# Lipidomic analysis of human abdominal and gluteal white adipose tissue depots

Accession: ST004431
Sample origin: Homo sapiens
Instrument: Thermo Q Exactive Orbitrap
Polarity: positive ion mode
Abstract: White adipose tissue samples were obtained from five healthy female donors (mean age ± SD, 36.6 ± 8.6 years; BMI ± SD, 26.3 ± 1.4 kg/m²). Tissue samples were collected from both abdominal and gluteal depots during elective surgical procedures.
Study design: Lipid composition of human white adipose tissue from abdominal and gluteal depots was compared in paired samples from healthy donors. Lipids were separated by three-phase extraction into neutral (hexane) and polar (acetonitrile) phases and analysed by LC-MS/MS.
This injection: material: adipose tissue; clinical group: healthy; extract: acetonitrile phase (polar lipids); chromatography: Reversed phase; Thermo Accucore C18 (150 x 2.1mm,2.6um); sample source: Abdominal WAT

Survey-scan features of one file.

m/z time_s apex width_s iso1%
363.252 319 3.0e5 13 -
612.506 319 1.7e5 16 -
351.100 319 1.2e5 123 -
528.909 319 6.3e4 21 -
759.571 321 1.3e5 11 -
546.401 321 1.2e5 29 -
921.563 324 3.0e5 11 70
481.875 324 2.0e5 21 -
621.282 326 6.2e5 8 -
483.345 326 4.6e5 11 -
568.479 326 2.3e5 16 -
1168.854 326 1.1e5 29 -
441.888 326 7.8e4 120 -
401.342 329 5.0e5 8 -
503.888 329 3.5e5 42 67
568.428 329 3.1e5 13 -
506.394 329 1.9e5 56 -
581.401 332 3.0e5 8 -
524.454 332 2.7e5 11 -
566.412 332 1.9e5 11 -
1124.827 334 1.2e5 53 70
798.596 334 1.1e5 11 -
372.137 334 9.9e4 123 -
413.296 334 9.6e4 21 -
773.485 334 9.0e4 77 -
454.294 337 4.8e5 50 31
450.359 337 2.6e5 34 -
1080.801 337 1.4e5 50 82
375.348 337 1.0e5 42 -
458.422 340 4.8e5 16 -
1036.774 340 2.2e5 34 65
480.427 340 1.9e5 16 -
261.149 340 1.5e5 32 -
357.148 342 5.8e5 13 -
816.576 342 5.2e5 24 43
840.658 342 5.0e5 11 -
810.527 342 5.0e5 8 -
371.164 342 5.0e5 13 -
830.555 342 4.2e5 13 -
266.173 342 4.1e5 13 -
343.132 342 3.0e5 11 -
992.748 342 3.0e5 40 52
814.560 342 2.9e5 32 48
368.884 342 2.7e5 318 -
804.502 342 2.6e5 58 44
379.236 342 2.6e5 8 -
425.135 342 2.5e5 16 -
481.256 342 2.5e5 11 -
379.253 342 2.5e5 221 -
385.179 342 2.1e5 11 -
436.872 342 2.0e5 286 -
294.940 342 1.9e5 286 -
515.893 342 1.9e5 238 -
439.151 342 1.7e5 19 -
310.311 342 1.7e5 8 -
688.500 342 1.7e5 13 -
659.289 342 1.4e5 26 -
365.278 342 1.4e5 16 -
474.380 342 1.3e5 69 -
290.867 342 1.3e5 353 -
317.886 342 1.2e5 353 -
518.407 342 1.2e5 58 -
409.312 342 1.1e5 29 -
493.123 342 1.0e5 315 -
507.368 342 9.7e4 13 -
405.301 342 9.3e4 37 -
272.945 342 9.2e4 347 -
255.160 342 9.0e4 184 -
294.241 342 8.7e4 11 -
257.163 342 8.7e4 21 -
375.845 342 8.3e4 13 -
307.858 342 8.1e4 133 -
411.173 342 8.0e4 48 -
259.133 342 7.8e4 246 -
478.845 342 7.6e4 19 -
257.100 342 7.5e4 13 -
287.149 342 7.1e4 27 -
443.833 342 6.2e4 158 -
845.614 345 3.1e5 13 44
447.905 345 2.5e5 272 -
436.401 345 1.9e5 16 -
358.855 345 1.2e5 345 -
369.889 345 1.1e5 288 -
311.930 345 1.0e5 315 -
490.376 345 7.7e4 24 -
464.896 345 7.6e4 222 -
281.175 345 7.2e4 243 -
521.851 345 7.2e4 211 -
507.139 345 7.0e4 98 -
257.191 345 6.4e4 24 -
315.254 345 6.3e4 32 -
767.389 348 5.7e5 37 43
259.191 348 4.7e5 11 -
402.359 348 3.8e5 16 -
948.722 348 2.8e5 42 52
783.576 348 1.7e5 24 -
300.218 348 7.0e4 24 -
479.374 350 1.3e5 16 -
809.458 350 9.5e4 53 -
319.285 350 7.5e4 217 -
461.830 350 6.9e4 182 -
498.301 353 4.6e5 11 -
510.393 353 4.4e5 11 -
461.365 353 4.3e5 53 50
521.378 353 4.0e5 11 -
494.343 353 3.9e5 11 -
904.695 353 3.9e5 42 47
829.618 353 3.1e5 19 49
412.307 353 3.0e5 16 51
505.365 353 2.9e5 42 -
823.605 353 2.8e5 11 -
519.361 353 2.1e5 16 -
495.328 353 1.8e5 16 -
470.351 353 1.0e5 13 -
414.868 353 7.3e4 77 -
298.311 356 2.3e5 13 -
392.374 356 1.4e5 61 -
490.346 356 1.1e5 32 -
860.669 358 4.2e5 48 45
824.663 358 1.8e5 27 65
484.382 358 1.7e5 48 -
435.346 358 1.3e5 11 -
337.236 358 5.5e4 16 -
373.901 358 5.5e4 91 -
463.380 361 4.8e5 11 -
816.642 361 4.6e5 48 53
478.179 361 2.9e5 53 38
419.333 361 2.2e5 16 50
559.522 361 2.1e5 11 -
397.320 361 1.9e5 11 -
485.361 361 1.4e5 19 -
371.102 361 1.4e5 61 -
482.289 361 1.4e5 53 -
441.889 361 6.4e4 142 -
336.327 364 1.6e5 19 -
837.659 364 9.5e4 16 -
427.283 364 6.5e4 21 -
561.365 364 5.7e4 27 -
640.896 366 1.2e5 254 -
400.182 366 1.1e5 233 -
257.163 366 5.4e4 29 -
772.616 369 4.2e5 45 44
497.260 369 1.2e5 40 -
553.897 369 8.1e4 16 -
538.146 369 7.9e4 45 -
576.371 369 6.0e4 24 -
506.370 369 5.8e4 19 -
251.001 369 5.3e4 43 -
292.864 369 4.8e4 29 -
481.285 372 4.2e5 42 -
257.137 372 5.5e4 45 -
411.120 372 5.3e4 16 -
876.576 374 5.4e5 11 63
728.590 374 4.2e5 45 40
881.531 374 3.2e5 11 -
935.578 377 3.2e5 13 61
930.623 377 2.6e5 13 -
951.552 377 2.4e5 13 -
640.395 377 1.7e5 307 -
389.255 377 1.2e5 318 62
560.874 377 7.8e4 206 -
457.273 380 4.7e5 51 32
751.621 380 3.2e5 21 48
707.595 380 2.9e5 11 -
454.463 380 7.8e4 29 -
439.817 380 6.3e4 83 -
437.437 380 6.3e4 21 -
306.243 380 5.8e4 13 -
684.564 382 3.8e5 45 39
686.522 382 3.4e5 11 -
294.879 382 7.0e4 104 -
801.554 385 4.5e5 11 52
731.390 385 3.1e5 37 34
747.364 385 1.1e5 40 50
661.467 385 5.8e4 16 -
572.490 385 4.5e4 19 -
640.537 388 4.2e5 40 37
565.406 388 3.7e5 11 -
721.429 388 8.4e4 13 -
776.498 388 7.7e4 13 -
584.382 388 6.2e4 75 -
546.438 388 6.2e4 24 -
760.477 388 6.1e4 13 -
282.280 388 5.6e4 29 -
476.309 388 5.0e4 40 -
744.445 390 4.7e5 32 50
694.420 390 3.9e5 13 -
425.448 390 3.3e5 13 -
749.400 390 3.0e5 21 45
732.376 390 2.3e5 13 58
739.478 390 2.1e5 13 76
726.434 390 1.9e5 32 40
693.413 390 1.9e5 11 -
716.472 390 1.6e5 19 -
727.477 390 1.4e5 19 -
324.327 390 1.3e5 61 -
710.440 390 1.2e5 11 -
772.477 390 1.1e5 21 64
656.511 390 8.5e4 19 -
260.158 390 8.1e4 83 -
